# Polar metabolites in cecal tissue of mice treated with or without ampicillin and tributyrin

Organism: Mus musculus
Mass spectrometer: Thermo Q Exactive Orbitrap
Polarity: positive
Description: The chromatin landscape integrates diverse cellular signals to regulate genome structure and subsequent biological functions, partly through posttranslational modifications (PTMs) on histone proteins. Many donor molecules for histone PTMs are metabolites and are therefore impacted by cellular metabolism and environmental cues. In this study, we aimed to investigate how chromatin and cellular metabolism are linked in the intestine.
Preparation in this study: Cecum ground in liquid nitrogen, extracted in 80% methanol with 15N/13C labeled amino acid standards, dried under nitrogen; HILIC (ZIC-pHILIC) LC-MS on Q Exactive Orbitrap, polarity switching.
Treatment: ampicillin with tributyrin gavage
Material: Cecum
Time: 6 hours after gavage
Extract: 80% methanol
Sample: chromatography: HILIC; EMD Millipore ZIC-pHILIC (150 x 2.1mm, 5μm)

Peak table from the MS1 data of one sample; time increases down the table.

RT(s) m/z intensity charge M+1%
1427 100.076 5.6e5 - -
1427 150.112 1.6e5 - -
1427 100.039 1.1e5 - -
1435 214.091 1.8e5 - -
1445 89.060 8.4e4 - -
1447 100.075 5.6e5 - -
1449 58.065 6.6e4 - -
1451 250.051 4.3e5 - -
1451 72.980 8.5e4 - -
1451 126.055 5.7e4 - -
1459 72.980 8.1e4 - -
1461 126.055 5.6e4 - -
1473 190.107 3.4e5 - -
1473 126.055 6.5e4 - -
1475 151.035 6.1e5 - -
1475 187.133 1.2e5 - -
1475 72.980 8.0e4 - -
1477 58.065 6.1e4 - -
1479 172.097 6.1e4 - -
1493 140.971 5.7e4 - -
1509 58.065 6.7e4 - -
1515 169.046 7.0e4 - -
1521 132.077 3.4e5 - -
1525 126.055 6.3e4 - -
1527 134.081 6.9e5 - -
1527 124.039 1.6e5 - -
1527 72.980 8.3e4 - -
1527 117.066 6.6e4 - -
1527 58.065 6.1e4 - -
1529 194.084 4.3e5 - -
1529 126.077 7.5e4 - -
1529 116.143 6.3e4 - -
1529 111.092 6.1e4 - -
1534 74.060 2.3e5 - -
1534 58.065 6.0e4 - -
1546 89.071 1.0e5 - -
1548 58.065 5.9e4 - -
1552 101.115 1.2e5 - -
1554 144.048 1.7e5 - -
1554 60.081 1.5e5 - -
1554 174.112 6.4e4 - -
1560 106.086 2.6e5 - -
1560 72.980 8.5e4 - -
1560 204.159 7.0e4 - -
1560 58.065 6.5e4 - -
1560 197.017 6.1e4 - -
1562 100.075 5.5e5 - -
1562 135.101 5.1e5 1 7
1562 89.079 1.4e5 - -
1562 149.117 7.4e4 - -
1562 236.113 6.2e4 - -
1568 143.040 9.1e4 - -
1568 72.980 8.3e4 - -
1578 126.055 6.3e4 - -
1580 213.098 3.0e5 - -
1580 167.013 2.3e5 1 5
1580 153.033 9.0e4 - -
1580 125.986 8.0e4 - -
1580 152.036 7.9e4 - -
1580 58.065 6.4e4 - -
1580 110.060 6.1e4 - -
1582 119.039 9.9e4 - -
1586 256.165 7.5e4 - -
1594 89.115 7.8e4 - -
1602 84.055 2.3e5 - -
1602 140.082 9.8e4 - -
1602 97.076 7.4e4 - -
1608 103.131 6.9e4 - -
1610 194.118 1.6e5 - -
1610 171.102 7.2e4 - -
1610 58.065 6.4e4 - -
1614 151.096 1.4e5 - -
1614 107.070 1.0e5 - -
1614 83.085 9.2e4 - -
1614 332.162 8.3e4 - -
1614 290.269 8.2e4 - -
1614 173.117 7.1e4 - -
1614 220.133 7.0e4 - -
1614 279.159 5.9e4 - -
1614 149.023 5.9e4 - -
1616 163.133 5.0e5 1 12
1616 278.211 2.9e5 1 17
1616 155.107 1.5e5 - -
1616 100.050 1.2e5 - -
1616 222.149 1.1e5 - -
1616 200.164 9.1e4 - -
1616 180.159 7.1e4 - -
1616 296.258 6.4e4 - -
1618 228.196 3.0e5 1 18
1618 280.263 2.5e5 1 20
1618 226.180 1.0e5 - -
1618 214.180 8.2e4 - -
1618 186.149 5.7e4 - -
1620 282.279 2.8e5 1 22
1620 208.169 8.2e4 - -
1622 256.263 1.0e5 1 20
1622 235.180 1.0e5 - -
1622 109.101 9.7e4 - -
1622 242.248 9.0e4 - -
1622 173.136 8.3e4 - -
1622 186.185 8.3e4 - -
1622 193.133 6.4e4 - -
1624 229.170 7.9e4 - -
1626 663.453 3.6e5 1 46
1626 680.480 2.1e5 1 47
1626 701.409 6.1e4 1 45
1634 202.180 3.3e5 - -
1634 274.274 1.4e5 1 16
1634 246.243 6.1e4 - -
1636 537.535 3.0e5 1 38
1638 160.901 1.3e5 - -
1650 565.566 3.0e5 1 41
1674 593.598 6.3e4 1 41
